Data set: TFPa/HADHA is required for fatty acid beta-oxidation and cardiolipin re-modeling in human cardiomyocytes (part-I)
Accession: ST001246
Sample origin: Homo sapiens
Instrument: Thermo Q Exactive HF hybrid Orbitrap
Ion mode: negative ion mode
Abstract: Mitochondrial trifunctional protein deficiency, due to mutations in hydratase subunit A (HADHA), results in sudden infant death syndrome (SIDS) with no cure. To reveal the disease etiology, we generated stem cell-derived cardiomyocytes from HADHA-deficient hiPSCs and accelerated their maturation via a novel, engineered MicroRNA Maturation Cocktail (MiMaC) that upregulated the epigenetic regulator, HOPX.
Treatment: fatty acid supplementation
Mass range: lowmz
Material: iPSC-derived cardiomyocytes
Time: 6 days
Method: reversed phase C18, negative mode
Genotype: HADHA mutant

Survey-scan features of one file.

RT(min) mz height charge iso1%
10.69 245.068 2.6e5 - -
10.69 465.326 2.2e5 1 27
10.69 122.035 2.2e5 - -
10.69 248.960 2.0e5 - -
10.69 121.040 1.9e5 - -
10.69 407.193 1.8e5 - -
10.69 172.993 1.8e5 - -
10.69 705.554 1.7e5 - -
10.69 212.097 1.6e5 - -
10.69 185.081 1.6e5 - -
10.69 185.046 1.5e5 - -
10.69 172.957 1.5e5 - -
10.69 143.107 1.4e5 - -
10.69 259.119 1.4e5 - -
10.69 231.052 1.4e5 - -
10.69 578.418 1.4e5 - -
10.69 395.192 1.3e5 - -
10.70 893.739 3.1e5 1 59
10.70 130.040 3.1e5 - -
10.70 323.220 3.0e5 - -
10.70 351.252 2.4e5 - -
10.70 140.985 1.9e5 - -
10.70 212.925 1.9e5 - -
10.70 349.236 1.5e5 - -
10.70 157.086 1.4e5 - -
10.70 138.030 1.4e5 - -
10.70 407.283 1.4e5 - -
10.70 143.070 1.3e5 - -
10.70 303.145 1.3e5 - -
10.70 212.019 8.3e5 - -
10.70 333.156 1.8e5 - -
10.70 903.768 1.5e5 1 68
10.70 391.148 1.3e5 - -
10.70 380.273 1.3e5 - -
10.71 188.971 9.4e5 - -
10.71 262.976 7.5e5 - -
10.71 164.046 3.5e5 - -
10.71 129.975 3.1e5 - -
10.71 391.198 2.6e5 - -
10.71 255.073 2.4e5 - -
